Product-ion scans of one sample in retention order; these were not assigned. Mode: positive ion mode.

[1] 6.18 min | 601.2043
| m/z | rel. int. |
|---|---|
| 105.031 | 5 |
| 119.093 | 2 |
| 150.853 | 2 |
| 163.078 | 2 |
| 176.139 | 2 |
| 193.204 | 2 |
| 195.035 | 2 |
| 204.116 | 2 |
| 209.115 | 3 |
| 233.079 | 24 |
| 234.079 | 7 |
| 241.165 | 2 |
| 261.110 | 4 |
| 325.759 | 2 |
| 361.236 | 3 |
| 366.128 | 2 |
| 381.095 | 21 |
| 382.098 | 10 |
| 421.123 | 3 |
| 422.120 | 6 |
| 430.136 | 2 |
| 437.103 | 2 |
| 477.282 | 2 |
| 478.899 | 2 |
| 479.168 | 25 |
| 480.176 | 6 |
| 481.173 | 2 |
| 485.313 | 3 |
| 489.276 | 2 |
| 549.876 | 2 |
| 577.358 | 2 |
| 599.338 | 6 |
| 599.346 | 4 |
| 599.366 | 3 |
| 599.426 | 2 |
| 601.205 | 100 |

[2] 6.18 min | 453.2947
| m/z | rel. int. |
|---|---|
| 107.093 | 1 |
| 135.074 | 1 |
| 135.123 | 2 |
| 153.135 | 1 |
| 155.102 | 2 |
| 156.082 | 1 |
| 159.117 | 1 |
| 160.195 | 1 |
| 181.090 | 1 |
| 190.121 | 1 |
| 225.163 | 1 |
| 253.168 | 1 |
| 256.154 | 1 |
| 265.262 | 1 |
| 278.165 | 1 |
| 289.129 | 1 |
| 293.173 | 1 |
| 302.846 | 1 |
| 335.190 | 1 |
| 346.208 | 1 |
| 360.228 | 1 |
| 375.201 | 1 |
| 390.278 | 1 |
| 395.338 | 1 |
| 409.163 | 1 |
| 419.786 | 1 |
| 435.322 | 2 |
| 450.222 | 1 |
| 450.286 | 2 |
| 450.797 | 2 |
| 451.260 | 1 |
| 451.305 | 3 |
| 453.293 | 100 |

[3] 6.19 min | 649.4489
| m/z | rel. int. |
|---|---|
| 55.018 | 1 |
| 94.079 | 1 |
| 107.093 | 1 |
| 121.102 | 1 |
| 127.076 | 1 |
| 142.842 | 1 |
| 147.095 | 1 |
| 147.120 | 1 |
| 184.074 | 1 |
| 184.123 | 1 |
| 197.133 | 1 |
| 199.099 | 1 |
| 199.189 | 1 |
| 241.153 | 1 |
| 243.127 | 1 |
| 260.128 | 1 |
| 283.209 | 1 |
| 297.143 | 1 |
| 307.183 | 1 |
| 333.238 | 1 |
| 353.187 | 1 |
| 359.221 | 1 |
| 361.240 | 1 |
| 389.324 | 1 |
| 447.264 | 1 |
| 448.254 | 1 |
| 481.272 | 1 |
| 533.344 | 1 |
| 533.990 | 1 |
| 611.414 | 1 |
| 620.801 | 1 |
| 644.446 | 1 |
| 646.376 | 1 |
| 647.237 | 1 |
| 647.417 | 3 |
| 649.449 | 100 |

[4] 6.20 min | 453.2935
| m/z | rel. int. |
|---|---|
| 52.043 | 1 |
| 105.072 | 1 |
| 110.099 | 1 |
| 121.100 | 2 |
| 124.083 | 2 |
| 145.101 | 1 |
| 147.119 | 1 |
| 150.101 | 1 |
| 159.072 | 1 |
| 163.114 | 2 |
| 177.113 | 2 |
| 177.162 | 2 |
| 181.151 | 1 |
| 187.152 | 3 |
| 201.168 | 1 |
| 215.165 | 1 |
| 229.125 | 1 |
| 301.139 | 1 |
| 420.993 | 1 |
| 443.300 | 2 |
| 450.798 | 2 |
| 451.295 | 1 |
| 453.293 | 100 |

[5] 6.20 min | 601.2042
| m/z | rel. int. |
|---|---|
| 95.091 | 5 |
| 105.076 | 5 |
| 165.148 | 5 |
| 173.137 | 5 |
| 175.117 | 5 |
| 187.141 | 5 |
| 191.105 | 7 |
| 223.154 | 6 |
| 233.080 | 60 |
| 234.079 | 7 |
| 237.106 | 5 |
| 250.079 | 5 |
| 267.181 | 7 |
| 270.963 | 5 |
| 290.334 | 5 |
| 305.148 | 5 |
| 313.168 | 5 |
| 317.179 | 5 |
| 318.146 | 5 |
| 319.200 | 5 |
| 372.283 | 5 |
| 381.094 | 36 |
| 382.101 | 11 |
| 406.289 | 5 |
| 467.433 | 5 |
| 477.263 | 5 |
| 479.165 | 12 |
| 480.169 | 9 |
| 543.353 | 5 |
| 543.905 | 5 |
| 563.372 | 5 |
| 592.796 | 6 |
| 598.391 | 5 |
| 599.348 | 11 |
| 599.371 | 10 |
| 601.205 | 100 |

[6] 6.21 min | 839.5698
| m/z | rel. int. |
|---|---|
| 109.100 | 1 |
| 123.084 | 1 |
| 124.085 | 1 |
| 175.116 | 1 |
| 184.074 | 1 |
| 207.098 | 1 |
| 210.100 | 1 |
| 211.097 | 1 |
| 221.159 | 1 |
| 223.106 | 1 |
| 241.060 | 1 |
| 263.097 | 1 |
| 275.126 | 1 |
| 308.212 | 1 |
| 333.199 | 1 |
| 397.306 | 1 |
| 419.290 | 1 |
| 435.269 | 1 |
| 501.278 | 1 |
| 509.313 | 1 |
| 511.326 | 1 |
| 540.881 | 1 |
| 557.798 | 1 |
| 567.327 | 1 |
| 587.347 | 1 |
| 629.751 | 1 |
| 659.472 | 1 |
| 707.504 | 1 |
| 763.421 | 1 |
| 822.444 | 1 |
| 835.554 | 1 |
| 837.164 | 1 |
| 837.443 | 1 |
| 837.530 | 1 |
| 837.563 | 1 |
| 839.569 | 100 |

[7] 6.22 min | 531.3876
| m/z | rel. int. |
|---|---|
| 66.950 | 1 |
| 109.100 | 1 |
| 121.102 | 2 |
| 125.102 | 1 |
| 163.109 | 1 |
| 164.143 | 1 |
| 165.092 | 1 |
| 175.109 | 1 |
| 185.134 | 1 |
| 191.104 | 1 |
| 195.146 | 1 |
| 202.093 | 1 |
| 206.101 | 1 |
| 215.130 | 1 |
| 232.140 | 1 |
| 261.109 | 1 |
| 263.175 | 1 |
| 271.150 | 1 |
| 277.172 | 1 |
| 321.203 | 1 |
| 375.225 | 1 |
| 379.276 | 2 |
| 397.270 | 1 |
| 414.263 | 1 |
| 414.414 | 1 |
| 415.219 | 1 |
| 415.269 | 1 |
| 417.259 | 1 |
| 439.283 | 1 |
| 465.286 | 1 |
| 486.768 | 1 |
| 497.321 | 2 |
| 497.823 | 2 |
| 529.053 | 1 |
| 529.359 | 4 |
| 531.387 | 100 |

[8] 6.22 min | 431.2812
| m/z | rel. int. |
|---|---|
| 50.039 | 3 |
| 62.081 | 3 |
| 109.098 | 4 |
| 123.122 | 3 |
| 133.093 | 3 |
| 137.139 | 3 |
| 150.009 | 3 |
| 159.114 | 3 |
| 165.092 | 3 |
| 168.061 | 3 |
| 183.997 | 3 |
| 199.147 | 3 |
| 207.090 | 4 |
| 219.148 | 3 |
| 229.163 | 3 |
| 255.182 | 3 |
| 271.207 | 3 |
| 283.092 | 3 |
| 285.170 | 3 |
| 307.128 | 3 |
| 316.181 | 3 |
| 347.226 | 3 |
| 355.276 | 3 |
| 411.359 | 4 |
| 423.703 | 3 |
| 429.258 | 5 |
| 429.318 | 12 |
| 431.281 | 100 |

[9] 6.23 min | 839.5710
| m/z | rel. int. |
|---|---|
| 77.031 | 1 |
| 123.022 | 1 |
| 123.869 | 1 |
| 135.084 | 1 |
| 135.121 | 1 |
| 155.090 | 1 |
| 179.131 | 1 |
| 185.123 | 1 |
| 187.158 | 1 |
| 191.093 | 1 |
| 191.121 | 1 |
| 203.137 | 1 |
| 213.117 | 1 |
| 227.129 | 1 |
| 233.085 | 1 |
| 253.181 | 1 |
| 254.163 | 1 |
| 273.822 | 1 |
| 307.182 | 1 |
| 317.175 | 1 |
| 319.236 | 1 |
| 345.202 | 1 |
| 347.226 | 1 |
| 390.927 | 1 |
| 420.233 | 1 |
| 431.263 | 1 |
| 435.261 | 1 |
| 478.281 | 1 |
| 507.269 | 1 |
| 547.347 | 1 |
| 665.443 | 1 |
| 699.417 | 1 |
| 707.480 | 1 |
| 799.911 | 1 |
| 837.526 | 2 |
| 839.571 | 100 |

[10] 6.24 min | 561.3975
| m/z | rel. int. |
|---|---|
| 95.088 | 1 |
| 123.082 | 1 |
| 141.055 | 1 |
| 145.032 | 1 |
| 149.095 | 1 |
| 159.118 | 1 |
| 160.082 | 1 |
| 160.120 | 1 |
| 177.109 | 1 |
| 201.049 | 1 |
| 227.174 | 1 |
| 237.220 | 1 |
| 240.958 | 1 |
| 263.121 | 1 |
| 267.159 | 1 |
| 277.175 | 1 |
| 293.163 | 1 |
| 351.249 | 1 |
| 354.266 | 1 |
| 375.155 | 1 |
| 377.233 | 1 |
| 421.265 | 1 |
| 429.241 | 1 |
| 446.719 | 1 |
| 447.261 | 1 |
| 455.919 | 1 |
| 480.105 | 1 |
| 488.046 | 1 |
| 497.347 | 1 |
| 504.294 | 1 |
| 520.004 | 1 |
| 547.369 | 1 |
| 559.306 | 2 |
| 559.364 | 1 |
| 559.546 | 1 |
| 561.397 | 100 |

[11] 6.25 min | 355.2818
| m/z | rel. int. |
|---|---|
| 91.059 | 9 |
| 93.066 | 8 |
| 94.982 | 9 |
| 103.055 | 7 |
| 110.973 | 8 |
| 121.105 | 10 |
| 131.079 | 7 |
| 143.015 | 5 |
| 149.150 | 8 |
| 155.088 | 6 |
| 156.194 | 8 |
| 161.004 | 8 |
| 167.099 | 8 |
| 172.067 | 8 |
| 183.143 | 7 |
| 193.998 | 9 |
| 203.019 | 9 |
| 209.055 | 8 |
| 231.101 | 8 |
| 233.064 | 11 |
| 243.127 | 9 |
| 261.040 | 6 |
| 261.117 | 5 |
| 267.320 | 6 |
| 268.257 | 7 |
| 274.167 | 8 |
| 279.261 | 6 |
| 283.156 | 6 |
| 285.341 | 8 |
| 289.058 | 9 |
| 311.278 | 7 |
| 313.228 | 7 |
| 313.260 | 9 |
| 353.263 | 17 |
| 355.282 | 100 |

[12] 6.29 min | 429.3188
| m/z | rel. int. |
|---|---|
| 63.959 | 1 |
| 78.895 | 1 |
| 88.863 | 1 |
| 105.031 | 1 |
| 136.096 | 1 |
| 147.081 | 1 |
| 147.113 | 1 |
| 170.114 | 1 |
| 179.062 | 1 |
| 187.117 | 1 |
| 189.034 | 1 |
| 197.143 | 1 |
| 205.158 | 1 |
| 217.071 | 1 |
| 220.075 | 1 |
| 220.114 | 1 |
| 251.971 | 1 |
| 255.795 | 1 |
| 277.218 | 1 |
| 300.267 | 1 |
| 303.268 | 1 |
| 353.292 | 1 |
| 376.875 | 1 |
| 421.769 | 1 |
| 427.282 | 1 |
| 427.324 | 1 |
| 429.320 | 100 |

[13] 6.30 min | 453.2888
| m/z | rel. int. |
|---|---|
| 107.089 | 7 |
| 131.089 | 4 |
| 137.135 | 4 |
| 143.106 | 4 |
| 147.122 | 4 |
| 148.086 | 4 |
| 149.080 | 4 |
| 151.077 | 4 |
| 159.022 | 4 |
| 163.108 | 4 |
| 185.134 | 4 |
| 187.112 | 4 |
| 189.217 | 6 |
| 205.201 | 4 |
| 216.140 | 4 |
| 233.082 | 4 |
| 264.230 | 4 |
| 273.144 | 5 |
| 276.269 | 5 |
| 283.266 | 4 |
| 319.218 | 6 |
| 354.182 | 4 |
| 356.224 | 4 |
| 364.191 | 4 |
| 371.253 | 4 |
| 381.020 | 5 |
| 387.321 | 4 |
| 393.352 | 5 |
| 425.255 | 5 |
| 437.392 | 4 |
| 450.311 | 4 |
| 450.782 | 5 |
| 451.259 | 6 |
| 451.305 | 9 |
| 451.361 | 5 |
| 453.293 | 100 |

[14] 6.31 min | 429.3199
| m/z | rel. int. |
|---|---|
| 60.021 | 1 |
| 93.069 | 2 |
| 108.860 | 1 |
| 109.065 | 1 |
| 133.099 | 1 |
| 135.176 | 2 |
| 143.084 | 2 |
| 144.095 | 1 |
| 145.125 | 1 |
| 147.123 | 1 |
| 149.092 | 1 |
| 161.095 | 2 |
| 162.869 | 2 |
| 165.072 | 1 |
| 173.099 | 1 |
| 213.097 | 1 |
| 233.073 | 2 |
| 237.111 | 1 |
| 244.126 | 1 |
| 258.109 | 1 |
| 290.121 | 1 |
| 301.920 | 1 |
| 301.995 | 1 |
| 315.146 | 1 |
| 315.192 | 1 |
| 324.340 | 1 |
| 327.154 | 1 |
| 328.973 | 1 |
| 350.945 | 1 |
| 387.170 | 1 |
| 391.096 | 1 |
| 410.812 | 2 |
| 427.495 | 1 |
| 429.319 | 100 |

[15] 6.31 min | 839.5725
| m/z | rel. int. |
|---|---|
| 116.036 | 1 |
| 117.069 | 2 |
| 119.088 | 1 |
| 125.091 | 1 |
| 136.052 | 1 |
| 149.025 | 2 |
| 183.151 | 1 |
| 190.914 | 1 |
| 221.079 | 1 |
| 227.127 | 2 |
| 265.140 | 1 |
| 266.229 | 1 |
| 275.202 | 1 |
| 300.278 | 1 |
| 337.201 | 1 |
| 353.231 | 2 |
| 363.224 | 2 |
| 374.836 | 1 |
| 385.169 | 2 |
| 410.239 | 1 |
| 415.232 | 2 |
| 448.288 | 1 |
| 462.558 | 1 |
| 485.291 | 1 |
| 511.354 | 2 |
| 523.322 | 1 |
| 530.344 | 1 |
| 583.389 | 2 |
| 686.390 | 1 |
| 701.412 | 2 |
| 708.523 | 1 |
| 781.477 | 1 |
| 835.525 | 2 |
| 836.557 | 2 |
| 837.550 | 3 |
| 839.569 | 100 |

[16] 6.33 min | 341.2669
| m/z | rel. int. |
|---|---|
| 50.910 | 5 |
| 95.050 | 8 |
| 95.083 | 6 |
| 105.032 | 12 |
| 105.072 | 8 |
| 106.038 | 8 |
| 107.048 | 6 |
| 107.083 | 7 |
| 115.072 | 7 |
| 130.140 | 9 |
| 155.051 | 6 |
| 161.163 | 8 |
| 163.077 | 6 |
| 164.097 | 9 |
| 171.018 | 5 |
| 180.916 | 7 |
| 183.019 | 7 |
| 183.146 | 9 |
| 183.921 | 6 |
| 194.123 | 11 |
| 198.200 | 9 |
| 201.015 | 7 |
| 208.050 | 8 |
| 213.044 | 8 |
| 216.094 | 6 |
| 227.128 | 7 |
| 229.170 | 10 |
| 233.062 | 11 |
| 269.267 | 8 |
| 287.222 | 6 |
| 305.246 | 5 |
| 309.240 | 5 |
| 313.112 | 6 |
| 315.153 | 7 |
| 323.177 | 6 |
| 341.265 | 100 |

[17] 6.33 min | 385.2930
| m/z | rel. int. |
|---|---|
| 61.085 | 3 |
| 93.060 | 2 |
| 105.070 | 2 |
| 109.073 | 3 |
| 125.058 | 2 |
| 145.100 | 2 |
| 163.110 | 2 |
| 173.052 | 2 |
| 181.058 | 2 |
| 185.094 | 2 |
| 199.984 | 2 |
| 200.074 | 3 |
| 200.148 | 2 |
| 242.055 | 2 |
| 243.965 | 2 |
| 246.028 | 2 |
| 256.992 | 3 |
| 275.034 | 2 |
| 291.993 | 2 |
| 293.215 | 2 |
| 299.262 | 2 |
| 310.875 | 2 |
| 317.210 | 3 |
| 325.333 | 2 |
| 325.745 | 2 |
| 329.113 | 2 |
| 346.900 | 2 |
| 349.397 | 2 |
| 352.761 | 2 |
| 362.856 | 3 |
| 365.212 | 2 |
| 381.770 | 2 |
| 383.162 | 2 |
| 385.293 | 100 |

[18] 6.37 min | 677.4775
| m/z | rel. int. |
|---|---|
| 119.081 | 5 |
| 124.997 | 3 |
| 127.105 | 3 |
| 129.067 | 3 |
| 133.106 | 5 |
| 143.087 | 4 |
| 144.096 | 3 |
| 149.158 | 3 |
| 154.128 | 3 |
| 176.039 | 3 |
| 184.075 | 14 |
| 217.130 | 3 |
| 249.167 | 3 |
| 267.139 | 3 |
| 291.156 | 5 |
| 317.176 | 4 |
| 325.197 | 10 |
| 351.209 | 3 |
| 371.243 | 3 |
| 375.706 | 3 |
| 381.195 | 3 |
| 399.318 | 3 |
| 402.276 | 3 |
| 403.249 | 3 |
| 421.222 | 3 |
| 454.328 | 3 |
| 473.292 | 4 |
| 480.227 | 3 |
| 489.340 | 3 |
| 617.408 | 3 |
| 663.406 | 3 |
| 673.414 | 3 |
| 674.443 | 4 |
| 675.368 | 3 |
| 675.424 | 8 |
| 677.479 | 100 |

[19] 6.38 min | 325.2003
| m/z | rel. int. |
|---|---|
| 93.073 | 7 |
| 105.070 | 15 |
| 126.027 | 14 |
| 133.094 | 10 |
| 142.077 | 13 |
| 149.022 | 10 |
| 149.087 | 14 |
| 149.194 | 11 |
| 176.081 | 9 |
| 180.099 | 15 |
| 183.851 | 9 |
| 219.115 | 10 |
| 235.133 | 6 |
| 256.113 | 13 |
| 259.119 | 12 |
| 261.156 | 13 |
| 261.239 | 16 |
| 263.165 | 9 |
| 267.183 | 12 |
| 269.140 | 15 |
| 269.276 | 4 |
| 291.783 | 10 |
| 294.121 | 10 |
| 296.133 | 10 |
| 311.012 | 10 |
| 323.177 | 13 |
| 325.197 | 100 |

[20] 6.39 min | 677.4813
| m/z | rel. int. |
|---|---|
| 45.072 | 3 |
| 103.082 | 2 |
| 151.114 | 3 |
| 159.083 | 4 |
| 179.014 | 2 |
| 181.037 | 2 |
| 184.070 | 6 |
| 193.121 | 4 |
| 197.079 | 2 |
| 199.153 | 2 |
| 212.879 | 2 |
| 221.183 | 2 |
| 240.175 | 2 |
| 285.226 | 2 |
| 287.204 | 3 |
| 320.384 | 2 |
| 325.198 | 6 |
| 326.200 | 3 |
| 331.734 | 2 |
| 352.298 | 2 |
| 359.244 | 2 |
| 363.262 | 3 |
| 376.245 | 17 |
| 377.228 | 4 |
| 377.253 | 6 |
| 378.248 | 2 |
| 409.170 | 4 |
| 425.357 | 4 |
| 431.252 | 3 |
| 433.343 | 2 |
| 493.333 | 5 |
| 515.268 | 2 |
| 545.340 | 3 |
| 663.418 | 2 |
| 675.445 | 5 |
| 677.479 | 100 |

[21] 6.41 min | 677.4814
| m/z | rel. int. |
|---|---|
| 67.098 | 4 |
| 81.075 | 4 |
| 121.116 | 7 |
| 142.079 | 4 |
| 153.125 | 4 |
| 164.095 | 4 |
| 184.075 | 14 |
| 209.127 | 4 |
| 221.121 | 5 |
| 222.151 | 4 |
| 233.109 | 4 |
| 249.226 | 3 |
| 289.183 | 5 |
| 325.197 | 5 |
| 333.167 | 6 |
| 333.235 | 4 |
| 351.252 | 19 |
| 352.250 | 4 |
| 353.178 | 4 |
| 355.287 | 4 |
| 373.213 | 5 |
| 376.250 | 13 |
| 377.191 | 4 |
| 409.176 | 12 |
| 409.230 | 4 |
| 469.215 | 4 |
| 489.276 | 4 |
| 619.482 | 4 |
| 621.229 | 5 |
| 635.920 | 4 |
| 658.449 | 5 |
| 661.431 | 4 |
| 674.332 | 5 |
| 674.435 | 5 |
| 675.442 | 9 |
| 677.480 | 100 |

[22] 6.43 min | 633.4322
| m/z | rel. int. |
|---|---|
| 95.088 | 6 |
| 111.080 | 9 |
| 173.097 | 6 |
| 183.081 | 6 |
| 187.182 | 6 |
| 190.225 | 6 |
| 192.099 | 7 |
| 195.105 | 7 |
| 205.200 | 6 |
| 211.101 | 8 |
| 221.050 | 6 |
| 227.053 | 6 |
| 233.079 | 6 |
| 237.039 | 6 |
| 243.126 | 6 |
| 267.151 | 6 |
| 311.204 | 7 |
| 311.251 | 9 |
| 314.116 | 6 |
| 315.153 | 6 |
| 317.170 | 12 |
| 321.230 | 7 |
| 333.311 | 6 |
| 335.196 | 8 |
| 339.261 | 6 |
| 349.232 | 6 |
| 381.311 | 6 |
| 403.712 | 6 |
| 415.272 | 6 |
| 462.216 | 6 |
| 547.369 | 7 |
| 573.356 | 6 |
| 593.043 | 6 |
| 624.434 | 7 |
| 631.412 | 9 |
| 633.430 | 100 |

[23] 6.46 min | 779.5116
| m/z | rel. int. |
|---|---|
| 95.091 | 10 |
| 107.037 | 10 |
| 107.124 | 11 |
| 123.080 | 21 |
| 132.094 | 11 |
| 146.099 | 10 |
| 155.068 | 14 |
| 179.107 | 10 |
| 184.075 | 19 |
| 215.152 | 12 |
| 221.203 | 11 |
| 235.132 | 17 |
| 267.140 | 12 |
| 269.136 | 13 |
| 313.214 | 10 |
| 329.185 | 10 |
| 355.279 | 14 |
| 383.184 | 10 |
| 391.257 | 14 |
| 401.056 | 11 |
| 421.229 | 10 |
| 479.225 | 12 |
| 483.203 | 10 |
| 505.318 | 13 |
| 551.298 | 14 |
| 653.336 | 10 |
| 707.499 | 12 |
| 711.483 | 14 |
| 757.483 | 12 |
| 759.712 | 10 |
| 763.537 | 11 |
| 775.440 | 14 |
| 775.484 | 19 |
| 776.455 | 15 |
| 777.488 | 27 |
| 779.511 | 100 |

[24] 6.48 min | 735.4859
| m/z | rel. int. |
|---|---|
| 77.001 | 5 |
| 100.853 | 5 |
| 117.071 | 5 |
| 125.100 | 5 |
| 151.112 | 8 |
| 161.095 | 6 |
| 163.113 | 7 |
| 167.935 | 5 |
| 172.830 | 5 |
| 184.072 | 5 |
| 193.116 | 7 |
| 209.112 | 6 |
| 227.131 | 8 |
| 231.063 | 5 |
| 261.157 | 5 |
| 262.211 | 5 |
| 269.198 | 5 |
| 279.162 | 7 |
| 310.132 | 5 |
| 347.163 | 5 |
| 390.246 | 5 |
| 392.268 | 5 |
| 405.256 | 5 |
| 435.260 | 7 |
| 501.192 | 5 |
| 516.337 | 5 |
| 549.312 | 6 |
| 575.323 | 5 |
| 605.318 | 5 |
| 672.431 | 5 |
| 701.431 | 6 |
| 722.454 | 5 |
| 731.467 | 8 |
| 732.469 | 8 |
| 733.472 | 11 |
| 735.481 | 100 |

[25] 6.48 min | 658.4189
| m/z | rel. int. |
|---|---|
| 107.087 | 9 |
| 109.100 | 12 |
| 125.098 | 8 |
| 155.105 | 11 |
| 162.103 | 8 |
| 167.107 | 15 |
| 193.120 | 8 |
| 207.109 | 8 |
| 227.133 | 11 |
| 233.200 | 8 |
| 271.173 | 9 |
| 293.223 | 11 |
| 312.260 | 12 |
| 321.232 | 9 |
| 337.217 | 8 |
| 337.242 | 9 |
| 345.193 | 10 |
| 349.236 | 15 |
| 365.131 | 11 |
| 380.217 | 10 |
| 409.301 | 8 |
| 457.274 | 11 |
| 469.332 | 10 |
| 473.367 | 9 |
| 483.277 | 10 |
| 559.349 | 9 |
| 575.410 | 18 |
| 576.404 | 25 |
| 599.277 | 11 |
| 602.343 | 10 |
| 619.398 | 8 |
| 624.455 | 10 |
| 655.438 | 24 |
| 656.415 | 18 |
| 656.507 | 10 |
| 658.418 | 100 |

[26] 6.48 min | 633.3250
| m/z | rel. int. |
|---|---|
| 135.114 | 8 |
| 137.102 | 8 |
| 145.106 | 8 |
| 153.083 | 8 |
| 157.101 | 8 |
| 159.082 | 8 |
| 166.131 | 9 |
| 167.110 | 12 |
| 183.075 | 10 |
| 192.026 | 8 |
| 210.232 | 8 |
| 229.119 | 8 |
| 253.114 | 9 |
| 275.231 | 8 |
| 317.171 | 41 |
| 319.187 | 10 |
| 333.174 | 12 |
| 335.192 | 14 |
| 345.243 | 9 |
| 347.187 | 12 |
| 353.213 | 8 |
| 368.250 | 8 |
| 460.247 | 8 |
| 477.312 | 8 |
| 485.334 | 8 |
| 491.349 | 8 |
| 494.236 | 8 |
| 513.367 | 26 |
| 514.375 | 10 |
| 517.303 | 8 |
| 553.355 | 8 |
| 585.407 | 11 |
| 613.385 | 8 |
| 630.428 | 8 |
| 631.414 | 20 |
| 633.324 | 100 |

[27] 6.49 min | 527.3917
| m/z | rel. int. |
|---|---|
| 85.936 | 2 |
| 101.065 | 2 |
| 105.069 | 1 |
| 107.087 | 2 |
| 119.085 | 2 |
| 119.104 | 1 |
| 123.157 | 1 |
| 133.095 | 3 |
| 135.122 | 1 |
| 150.094 | 2 |
| 161.133 | 1 |
| 164.112 | 2 |
| 172.052 | 1 |
| 175.148 | 1 |
| 177.128 | 1 |
| 177.162 | 1 |
| 186.153 | 1 |
| 187.112 | 2 |
| 188.965 | 1 |
| 189.134 | 3 |
| 191.109 | 1 |
| 196.131 | 1 |
| 207.185 | 1 |
| 236.170 | 1 |
| 264.023 | 1 |
| 289.207 | 1 |
| 292.156 | 1 |
| 297.182 | 3 |
| 298.213 | 2 |
| 315.011 | 1 |
| 339.194 | 1 |
| 356.215 | 2 |
| 384.393 | 1 |
| 468.134 | 1 |
| 471.310 | 2 |
| 527.392 | 100 |

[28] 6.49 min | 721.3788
| m/z | rel. int. |
|---|---|
| 80.873 | 5 |
| 127.076 | 6 |
| 161.130 | 5 |
| 166.087 | 5 |
| 167.109 | 5 |
| 168.118 | 5 |
| 185.082 | 6 |
| 189.100 | 5 |
| 221.032 | 6 |
| 221.118 | 9 |
| 266.150 | 5 |
| 283.124 | 11 |
| 284.168 | 5 |
| 288.149 | 6 |
| 298.265 | 6 |
| 321.243 | 7 |
| 344.185 | 7 |
| 353.232 | 6 |
| 355.284 | 7 |
| 377.258 | 6 |
| 385.188 | 5 |
| 393.228 | 13 |
| 403.193 | 6 |
| 417.226 | 9 |
| 423.190 | 7 |
| 449.251 | 7 |
| 507.278 | 5 |
| 524.342 | 7 |
| 591.386 | 6 |
| 601.429 | 28 |
| 602.428 | 16 |
| 665.329 | 6 |
| 705.437 | 6 |
| 719.446 | 10 |
| 719.489 | 20 |
| 721.377 | 100 |

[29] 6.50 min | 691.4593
| m/z | rel. int. |
|---|---|
| 95.086 | 9 |
| 121.067 | 6 |
| 135.084 | 5 |
| 153.059 | 5 |
| 153.128 | 6 |
| 171.122 | 6 |
| 175.149 | 8 |
| 177.128 | 12 |
| 184.073 | 6 |
| 184.114 | 6 |
| 213.115 | 6 |
| 231.155 | 6 |
| 241.168 | 5 |
| 277.184 | 6 |
| 279.098 | 5 |
| 280.059 | 5 |
| 348.179 | 5 |
| 382.181 | 5 |
| 409.337 | 7 |
| 417.224 | 8 |
| 421.307 | 9 |
| 446.286 | 5 |
| 489.395 | 5 |
| 506.311 | 5 |
| 507.293 | 8 |
| 519.336 | 7 |
| 531.287 | 7 |
| 531.370 | 8 |
| 580.372 | 5 |
| 617.442 | 6 |
| 621.388 | 6 |
| 677.390 | 6 |
| 688.402 | 6 |
| 688.464 | 5 |
| 689.440 | 12 |
| 691.457 | 100 |

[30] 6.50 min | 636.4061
| m/z | rel. int. |
|---|---|
| 107.082 | 12 |
| 125.093 | 11 |
| 155.092 | 10 |
| 181.093 | 10 |
| 184.075 | 11 |
| 189.179 | 11 |
| 223.128 | 10 |
| 227.169 | 14 |
| 235.132 | 11 |
| 243.148 | 11 |
| 245.194 | 10 |
| 255.235 | 10 |
| 311.264 | 16 |
| 315.227 | 11 |
| 317.174 | 38 |
| 318.174 | 24 |
| 321.235 | 34 |
| 337.102 | 11 |
| 339.255 | 22 |
| 343.789 | 10 |
| 359.146 | 10 |
| 383.220 | 11 |
| 416.201 | 12 |
| 417.315 | 12 |
| 451.320 | 10 |
| 465.354 | 14 |
| 554.820 | 10 |
| 595.413 | 20 |
| 599.457 | 10 |
| 619.409 | 23 |
| 633.331 | 38 |
| 633.431 | 80 |
| 633.506 | 23 |
| 634.321 | 13 |
| 634.436 | 43 |
| 636.403 | 100 |

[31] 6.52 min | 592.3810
| m/z | rel. int. |
|---|---|
| 121.067 | 3 |
| 125.102 | 3 |
| 177.111 | 3 |
| 201.164 | 3 |
| 219.133 | 3 |
| 227.130 | 3 |
| 239.156 | 2 |
| 246.109 | 3 |
| 251.144 | 3 |
| 277.132 | 4 |
| 289.209 | 3 |
| 296.150 | 3 |
| 316.103 | 3 |
| 329.207 | 3 |
| 361.883 | 3 |
| 381.258 | 3 |
| 388.240 | 3 |
| 397.246 | 3 |
| 435.344 | 3 |
| 436.253 | 3 |
| 472.273 | 3 |
| 484.266 | 3 |
| 531.365 | 3 |
| 551.333 | 32 |
| 552.335 | 13 |
| 555.423 | 3 |
| 562.335 | 3 |
| 569.335 | 3 |
| 583.360 | 3 |
| 584.859 | 3 |
| 587.184 | 3 |
| 589.416 | 15 |
| 589.552 | 3 |
| 590.375 | 6 |
| 590.428 | 6 |
| 592.382 | 100 |

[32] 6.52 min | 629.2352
| m/z | rel. int. |
|---|---|
| 105.029 | 11 |
| 121.104 | 11 |
| 139.076 | 9 |
| 161.095 | 10 |
| 173.172 | 9 |
| 176.940 | 9 |
| 189.018 | 9 |
| 189.122 | 13 |
| 205.123 | 9 |
| 232.269 | 9 |
| 255.240 | 10 |
| 261.109 | 54 |
| 262.107 | 11 |
| 268.152 | 12 |
| 287.122 | 9 |
| 290.280 | 9 |
| 309.222 | 10 |
| 317.171 | 46 |
| 318.171 | 9 |
| 337.191 | 9 |
| 388.241 | 10 |
| 403.237 | 9 |
| 409.128 | 54 |
| 410.127 | 11 |
| 410.348 | 12 |
| 449.160 | 11 |
| 485.299 | 10 |
| 507.208 | 20 |
| 508.208 | 10 |
| 592.382 | 40 |
| 592.464 | 9 |
| 592.883 | 11 |
| 626.387 | 12 |
| 627.387 | 17 |
| 627.429 | 22 |
| 629.238 | 100 |

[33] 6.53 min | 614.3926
| m/z | rel. int. |
|---|---|
| 119.000 | 9 |
| 119.087 | 10 |
| 133.103 | 13 |
| 144.073 | 9 |
| 147.115 | 9 |
| 177.120 | 9 |
| 178.111 | 9 |
| 202.130 | 9 |
| 273.180 | 8 |
| 279.175 | 12 |
| 321.212 | 12 |
| 321.241 | 9 |
| 331.154 | 11 |
| 331.189 | 9 |
| 339.283 | 9 |
| 343.195 | 13 |
| 351.273 | 8 |
| 357.214 | 9 |
| 373.308 | 9 |
| 382.664 | 9 |
| 388.247 | 13 |
| 405.236 | 9 |
| 407.320 | 9 |
| 438.336 | 9 |
| 443.304 | 10 |
| 461.267 | 9 |
| 556.278 | 10 |
| 580.060 | 10 |
| 582.433 | 8 |
| 597.437 | 11 |
| 611.387 | 26 |
| 612.373 | 12 |
| 612.417 | 12 |
| 612.890 | 13 |
| 614.392 | 100 |

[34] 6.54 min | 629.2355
| m/z | rel. int. |
|---|---|
| 105.035 | 8 |
| 117.955 | 5 |
| 129.877 | 5 |
| 163.071 | 9 |
| 167.086 | 5 |
| 171.098 | 6 |
| 177.085 | 5 |
| 202.165 | 5 |
| 203.149 | 5 |
| 219.182 | 5 |
| 227.106 | 6 |
| 236.159 | 5 |
| 241.196 | 5 |
| 243.096 | 9 |
| 261.110 | 45 |
| 262.117 | 7 |
| 267.155 | 10 |
| 287.092 | 7 |
| 317.174 | 8 |
| 333.167 | 10 |
| 345.198 | 6 |
| 385.155 | 5 |
| 388.243 | 6 |
| 409.127 | 31 |
| 410.127 | 15 |
| 411.132 | 7 |
| 428.369 | 6 |
| 507.194 | 25 |
| 508.194 | 5 |
| 543.382 | 6 |
| 592.372 | 7 |
| 593.383 | 5 |
| 626.393 | 8 |
| 627.363 | 7 |
| 627.416 | 18 |
| 629.232 | 100 |

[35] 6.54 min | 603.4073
| m/z | rel. int. |
|---|---|
| 97.067 | 8 |
| 105.033 | 5 |
| 121.096 | 4 |
| 133.100 | 5 |
| 157.986 | 4 |
| 175.069 | 5 |
| 182.938 | 4 |
| 194.156 | 4 |
| 199.091 | 4 |
| 207.059 | 5 |
| 207.104 | 4 |
| 222.157 | 4 |
| 223.121 | 4 |
| 225.110 | 4 |
| 233.072 | 4 |
| 237.100 | 4 |
| 249.107 | 5 |
| 252.144 | 5 |
| 268.221 | 4 |
| 307.190 | 7 |
| 323.138 | 4 |
| 333.173 | 5 |
| 419.228 | 5 |
| 429.172 | 4 |
| 446.290 | 4 |
| 487.830 | 4 |
| 523.388 | 4 |
| 536.401 | 5 |
| 570.379 | 9 |
| 570.864 | 15 |
| 571.373 | 8 |
| 587.397 | 4 |
| 590.451 | 4 |
| 600.365 | 4 |
| 601.382 | 7 |
| 603.405 | 100 |

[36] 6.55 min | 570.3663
| m/z | rel. int. |
|---|---|
| 65.027 | 2 |
| 132.073 | 2 |
| 133.098 | 1 |
| 134.083 | 2 |
| 149.097 | 1 |
| 166.200 | 2 |
| 167.104 | 1 |
| 175.103 | 2 |
| 193.094 | 2 |
| 195.119 | 2 |
| 208.096 | 2 |
| 208.176 | 1 |
| 219.077 | 2 |
| 226.104 | 2 |
| 228.001 | 2 |
| 253.146 | 2 |
| 262.114 | 2 |
| 271.215 | 1 |
| 283.157 | 2 |
| 296.270 | 2 |
| 321.157 | 2 |
| 365.261 | 1 |
| 385.231 | 2 |
| 408.276 | 1 |
| 409.309 | 1 |
| 445.253 | 2 |
| 465.243 | 2 |
| 526.394 | 2 |
| 558.442 | 2 |
| 566.824 | 2 |
| 567.361 | 2 |
| 567.718 | 2 |
| 568.325 | 2 |
| 568.358 | 2 |
| 568.397 | 3 |
| 570.367 | 100 |

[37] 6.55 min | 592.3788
| m/z | rel. int. |
|---|---|
| 133.117 | 5 |
| 137.167 | 5 |
| 182.178 | 5 |
| 193.122 | 5 |
| 212.096 | 5 |
| 275.182 | 5 |
| 283.250 | 5 |
| 311.257 | 23 |
| 312.253 | 9 |
| 313.717 | 5 |
| 317.212 | 7 |
| 319.165 | 5 |
| 325.211 | 6 |
| 334.277 | 5 |
| 365.155 | 7 |
| 394.323 | 5 |
| 396.375 | 5 |
| 414.357 | 5 |
| 418.260 | 5 |
| 419.277 | 5 |
| 527.316 | 5 |
| 534.339 | 6 |
| 548.362 | 5 |
| 551.332 | 19 |
| 552.334 | 5 |
| 553.350 | 9 |
| 554.362 | 9 |
| 575.416 | 6 |
| 578.323 | 5 |
| 589.312 | 6 |
| 589.409 | 17 |
| 589.890 | 5 |
| 590.378 | 13 |
| 590.386 | 19 |
| 590.418 | 21 |
| 592.378 | 100 |

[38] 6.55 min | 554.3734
| m/z | rel. int. |
|---|---|
| 109.096 | 7 |
| 131.090 | 7 |
| 141.060 | 7 |
| 151.114 | 7 |
| 153.133 | 7 |
| 161.104 | 7 |
| 165.094 | 7 |
| 167.145 | 7 |
| 183.135 | 7 |
| 185.120 | 7 |
| 195.109 | 7 |
| 199.158 | 9 |
| 209.147 | 7 |
| 227.137 | 7 |
| 245.144 | 7 |
| 249.220 | 7 |
| 255.219 | 7 |
| 257.149 | 6 |
| 267.161 | 8 |
| 269.113 | 7 |
| 277.177 | 9 |
| 295.206 | 7 |
| 306.172 | 8 |
| 321.219 | 7 |
| 382.205 | 8 |
| 419.237 | 7 |
| 472.476 | 7 |
| 504.510 | 7 |
| 525.209 | 7 |
| 538.379 | 9 |
| 539.336 | 7 |
| 551.328 | 25 |
| 551.338 | 23 |
| 552.334 | 27 |
| 552.621 | 10 |
| 554.371 | 100 |

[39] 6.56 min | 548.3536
| m/z | rel. int. |
|---|---|
| 108.097 | 2 |
| 146.094 | 2 |
| 155.095 | 2 |
| 181.157 | 2 |
| 193.118 | 2 |
| 199.144 | 2 |
| 231.101 | 2 |
| 235.099 | 2 |
| 250.109 | 2 |
| 261.140 | 3 |
| 267.124 | 2 |
| 267.153 | 2 |
| 313.210 | 2 |
| 317.281 | 2 |
| 335.258 | 2 |
| 343.214 | 2 |
| 355.227 | 2 |
| 363.250 | 2 |
| 365.250 | 3 |
| 369.149 | 2 |
| 374.268 | 2 |
| 389.248 | 2 |
| 403.233 | 2 |
| 405.256 | 2 |
| 439.732 | 2 |
| 459.313 | 2 |
| 507.329 | 2 |
| 533.347 | 2 |
| 545.348 | 7 |
| 545.394 | 7 |
| 546.350 | 15 |
| 548.353 | 100 |

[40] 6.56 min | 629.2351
| m/z | rel. int. |
|---|---|
| 105.034 | 14 |
| 119.088 | 8 |
| 147.118 | 8 |
| 149.022 | 8 |
| 152.113 | 6 |
| 155.142 | 6 |
| 160.122 | 6 |
| 161.137 | 7 |
| 168.144 | 6 |
| 179.081 | 6 |
| 189.016 | 8 |
| 229.131 | 7 |
| 245.205 | 6 |
| 261.110 | 83 |
| 262.114 | 16 |
| 287.089 | 6 |
| 304.249 | 6 |
| 317.169 | 6 |
| 333.182 | 8 |
| 335.189 | 7 |
| 363.254 | 7 |
| 385.160 | 8 |
| 409.123 | 54 |
| 410.127 | 15 |
| 411.139 | 7 |
| 420.324 | 7 |
| 423.308 | 7 |
| 427.341 | 6 |
| 443.350 | 9 |
| 507.202 | 26 |
| 508.208 | 6 |
| 513.356 | 6 |
| 593.382 | 6 |
| 627.068 | 9 |
| 627.414 | 16 |
| 629.234 | 100 |

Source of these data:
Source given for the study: Homo sapiens
MS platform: maXis
Preparation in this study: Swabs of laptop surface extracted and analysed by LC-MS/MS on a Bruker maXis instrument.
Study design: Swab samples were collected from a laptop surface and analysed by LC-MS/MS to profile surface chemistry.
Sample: setting: laptop surface; material: laptop surface swab
Dataset: laptop v3
